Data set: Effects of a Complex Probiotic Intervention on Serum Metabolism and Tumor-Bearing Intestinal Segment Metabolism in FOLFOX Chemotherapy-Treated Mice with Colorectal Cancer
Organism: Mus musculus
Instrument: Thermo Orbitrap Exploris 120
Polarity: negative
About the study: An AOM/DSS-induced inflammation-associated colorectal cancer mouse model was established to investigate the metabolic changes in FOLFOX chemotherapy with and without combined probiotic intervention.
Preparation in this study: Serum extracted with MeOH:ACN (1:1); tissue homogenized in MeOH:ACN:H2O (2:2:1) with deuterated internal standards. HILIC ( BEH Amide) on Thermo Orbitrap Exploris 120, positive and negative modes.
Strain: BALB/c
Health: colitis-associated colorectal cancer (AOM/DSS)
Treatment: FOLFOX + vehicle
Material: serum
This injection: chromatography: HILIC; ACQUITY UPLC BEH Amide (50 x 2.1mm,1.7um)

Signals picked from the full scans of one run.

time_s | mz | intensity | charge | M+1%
134 | 190.858 | 7.7e4 | - | -
134 | 173.026 | 7.2e4 | - | -
134 | 165.076 | 6.9e4 | - | -
134 | 243.967 | 5.0e4 | - | -
134 | 232.997 | 3.7e4 | - | -
134 | 225.185 | 2.7e4 | - | -
135 | 73.029 | 7.3e5 | - | -
135 | 201.062 | 1.9e5 | - | -
135 | 509.238 | 1.4e5 | - | -
135 | 540.329 | 1.2e5 | 1 | 24
135 | 284.124 | 7.6e4 | - | -
135 | 263.094 | 6.3e4 | - | -
135 | 187.009 | 4.9e4 | - | -
135 | 207.050 | 3.6e4 | - | -
136 | 242.077 | 8.6e5 | 1 | 11
136 | 231.067 | 1.1e5 | - | -
136 | 395.099 | 1.1e5 | - | -
136 | 299.076 | 9.2e4 | - | -
136 | 568.360 | 8.8e4 | - | -
136 | 129.019 | 8.4e4 | - | -
136 | 288.083 | 7.7e4 | - | -
136 | 189.113 | 7.0e4 | - | -
136 | 188.971 | 7.0e4 | - | -
136 | 278.054 | 5.4e4 | - | -
136 | 303.017 | 5.2e4 | - | -
136 | 523.253 | 5.1e4 | - | -
136 | 802.558 | 4.9e4 | - | -
136 | 265.043 | 4.4e4 | - | -
136 | 747.563 | 4.3e4 | - | -
136 | 564.329 | 3.9e4 | - | -
136 | 120.020 | 3.8e4 | - | -
136 | 830.589 | 3.4e4 | - | -
136 | 669.083 | 2.8e4 | - | -
136 | 306.057 | 1.8e6 | 1 | 9
136 | 269.066 | 1.1e6 | 1 | 13
136 | 328.039 | 6.7e5 | 1 | 11
136 | 188.092 | 2.0e5 | - | -
136 | 153.030 | 1.9e5 | - | -
136 | 301.020 | 1.6e5 | - | -
136 | 127.001 | 1.5e5 | - | -
136 | 344.013 | 1.3e5 | - | -
136 | 218.121 | 1.3e5 | - | -
136 | 487.130 | 1.2e5 | - | -
136 | 183.041 | 1.1e5 | - | -
136 | 367.083 | 1.0e5 | - | -
136 | 332.061 | 9.4e4 | - | -
136 | 354.043 | 7.8e4 | - | -
136 | 158.118 | 7.4e4 | - | -
136 | 350.064 | 6.5e4 | - | -
136 | 257.102 | 6.0e4 | - | -
136 | 302.098 | 5.6e4 | - | -
136 | 316.994 | 4.8e4 | - | -
136 | 312.071 | 4.3e4 | - | -
136 | 127.948 | 3.9e4 | - | -
136 | 259.062 | 3.1e4 | - | -
136 | 114.936 | 3.0e4 | - | -
137 | 249.185 | 6.1e4 | - | -
137 | 175.097 | 5.2e4 | - | -
137 | 684.101 | 3.5e4 | - | -
137 | 217.107 | 3.3e4 | - | -
137 | 320.097 | 3.1e4 | - | -
138 | 697.355 | 1.1e5 | - | -
138 | 283.256 | 8.3e4 | - | -
138 | 393.264 | 7.2e4 | - | -
138 | 192.856 | 5.4e4 | - | -
138 | 217.877 | 3.3e4 | - | -
138 | 172.830 | 2.8e4 | - | -
139 | 217.052 | 3.0e5 | 1 | 8
139 | 119.035 | 2.7e5 | - | -
139 | 357.213 | 1.6e5 | - | -
139 | 307.154 | 1.2e5 | 1 | 16
139 | 95.025 | 1.1e5 | - | -
139 | 220.064 | 1.1e5 | - | -
139 | 271.191 | 7.2e4 | - | -
139 | 167.013 | 6.8e4 | - | -
139 | 263.165 | 6.7e4 | - | -
139 | 293.092 | 4.8e4 | - | -
139 | 240.035 | 4.2e4 | - | -
139 | 346.140 | 3.9e4 | - | -
139 | 865.576 | 3.7e4 | - | -
139 | 135.971 | 3.1e4 | - | -
140 | 216.980 | 3.3e5 | - | -
140 | 843.657 | 9.2e4 | - | -
140 | 341.109 | 6.4e4 | - | -
140 | 137.024 | 6.2e4 | - | -
140 | 122.975 | 5.4e4 | - | -
140 | 282.988 | 5.4e4 | - | -
140 | 509.274 | 4.4e4 | - | -
140 | 159.029 | 3.0e4 | - | -
140 | 259.012 | 2.8e4 | - | -
141 | 109.040 | 5.1e5 | - | -
141 | 261.007 | 4.0e5 | - | -
141 | 252.978 | 3.8e5 | - | -
141 | 277.073 | 3.6e5 | 1 | 10
141 | 268.952 | 2.8e5 | - | -
141 | 494.096 | 2.6e5 | 1 | 19
141 | 315.973 | 2.4e5 | - | -
141 | 353.929 | 2.4e5 | - | -
141 | 484.982 | 1.6e5 | - | -
141 | 337.955 | 1.4e5 | - | -
